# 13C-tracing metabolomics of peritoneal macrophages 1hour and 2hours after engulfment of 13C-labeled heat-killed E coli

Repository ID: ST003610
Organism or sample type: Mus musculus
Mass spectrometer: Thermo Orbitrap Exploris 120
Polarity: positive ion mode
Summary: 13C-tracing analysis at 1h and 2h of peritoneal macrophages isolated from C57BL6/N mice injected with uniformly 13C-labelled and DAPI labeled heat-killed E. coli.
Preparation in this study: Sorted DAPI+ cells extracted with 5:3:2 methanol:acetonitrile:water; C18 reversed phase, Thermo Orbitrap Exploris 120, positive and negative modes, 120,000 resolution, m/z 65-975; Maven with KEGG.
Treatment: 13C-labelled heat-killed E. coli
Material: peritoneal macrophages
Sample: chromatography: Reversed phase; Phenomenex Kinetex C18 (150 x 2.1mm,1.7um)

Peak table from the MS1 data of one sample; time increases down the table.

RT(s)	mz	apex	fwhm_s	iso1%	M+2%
74	118.528	4.6e5	2	-	-
74	68.993	3.2e5	4	-	-
74	100.014	1.4e5	32	-	-
74	87.081	1.1e5	31	-	-
75	118.528	4.7e5	4	-	-
75	158.003	3.0e5	4	-	-
76	143.959	5.9e4	3	-	-
76	119.029	5.3e4	3	-	-
76	97.515	8.2e5	4	-	-
76	111.550	4.8e4	14	-	-
76	235.960	4.5e4	47	-	-
76	184.986	3.4e5	6	-	-
76	68.994	3.3e5	2	-	-
76	99.013	3.1e5	32	-	-
76	112.520	5.4e4	4	-	-
77	202.078	8.0e5	2	-	-
77	88.509	5.0e5	4	-	-
77	118.086	2.2e5	30	6	-
77	91.028	1.1e5	50	-	-
77	101.012	5.7e4	2	-	-
77	176.972	3.0e5	4	-	-
77	158.003	2.9e5	1	-	-
77	181.996	8.9e4	4	-	-
77	110.542	7.6e4	46	-	-
78	100.510	8.2e5	30	-	-
78	195.993	2.5e5	10	-	-
78	73.532	1.3e5	32	-	-
78	176.013	7.1e4	56	-	-
78	176.972	3.0e5	1	-	-
78	115.964	1.3e5	9	-	-
78	140.951	6.3e4	54	-	-
78	100.510	7.7e5	2	-	-
78	82.537	5.8e5	45	-	-
78	143.959	5.6e4	4	-	-
79	118.528	4.2e5	1	-	-
79	167.090	9.6e4	15	-	-
79	81.521	8.1e5	15	-	-
79	87.004	8.2e5	6	-	-
79	130.967	1.7e5	42	-	-
79	101.011	5.1e4	4	-	-
79	166.086	1.0e6	6	-	-
79	186.131	8.4e4	51	-	-
80	158.003	2.9e5	3	-	-
80	98.016	5.4e4	8	-	-
80	138.480	5.0e4	2	-	-
80	100.510	6.6e5	2	-	-
80	90.507	3.9e5	2	-	-
80	68.993	3.5e5	4	-	-
80	101.012	4.4e4	4	-	-
80	186.956	4.8e5	9	-	-
80	120.081	1.3e5	14	-	-
80	119.029	5.9e4	5	-	-
81	97.515	8.6e5	5	-	-
81	166.086	1.0e6	4	-	-
81	99.014	9.7e5	35	-	-
81	184.986	3.4e5	7	-	-
81	88.509	5.5e5	2	-	-
81	68.993	3.3e5	1	-	-
81	195.993	2.4e5	3	-	-
81	181.996	7.8e4	2	-	-
82	176.972	3.5e5	4	4	-
82	79.018	4.3e5	53	-	-
82	105.520	5.5e4	7	-	-
82	112.520	5.3e4	6	-	-
82	115.964	1.2e5	2	-	-
82	82.022	4.5e4	13	-	-
83	77.999	6.4e5	19	-	-
83	102.034	4.6e5	5	-	-
83	158.003	3.1e5	2	-	-
83	186.956	4.5e5	1	-	-
83	83.038	7.3e4	6	-	-
83	118.528	4.2e5	2	-	-
84	70.013	2.6e5	12	-	-
84	181.996	9.2e4	2	31	-
84	159.969	1.1e6	25	-	-
84	143.959	6.0e4	5	-	-
84	97.515	8.5e5	4	-	-
84	202.078	8.1e5	2	-	-
85	73.532	1.1e5	20	-	-
85	119.528	6.2e4	22	-	-
85	125.986	2.0e5	61	-	-
85	100.076	2.3e5	23	-	-
86	158.003	3.0e5	5	-	-
86	182.029	5.4e4	28	-	-
86	181.996	9.4e4	2	-	-
86	119.029	5.5e4	2	-	-
86	269.284	4.4e4	48	-	-
86	202.078	8.3e5	8	-	-
86	143.959	5.6e4	2	-	-
87	68.993	3.1e5	3	-	-
87	70.013	2.7e5	4	-	-
87	98.514	9.8e4	4	-	-
87	98.016	5.0e4	4	-	-
88	112.520	4.5e4	2	-	-
88	148.977	1.6e5	43	-	-
88	115.964	1.2e5	5	-	-
89	81.521	6.7e5	9	-	-
89	90.507	3.5e5	2	-	-
89	271.917	4.6e4	27	-	-
90	184.986	3.6e5	3	-	-
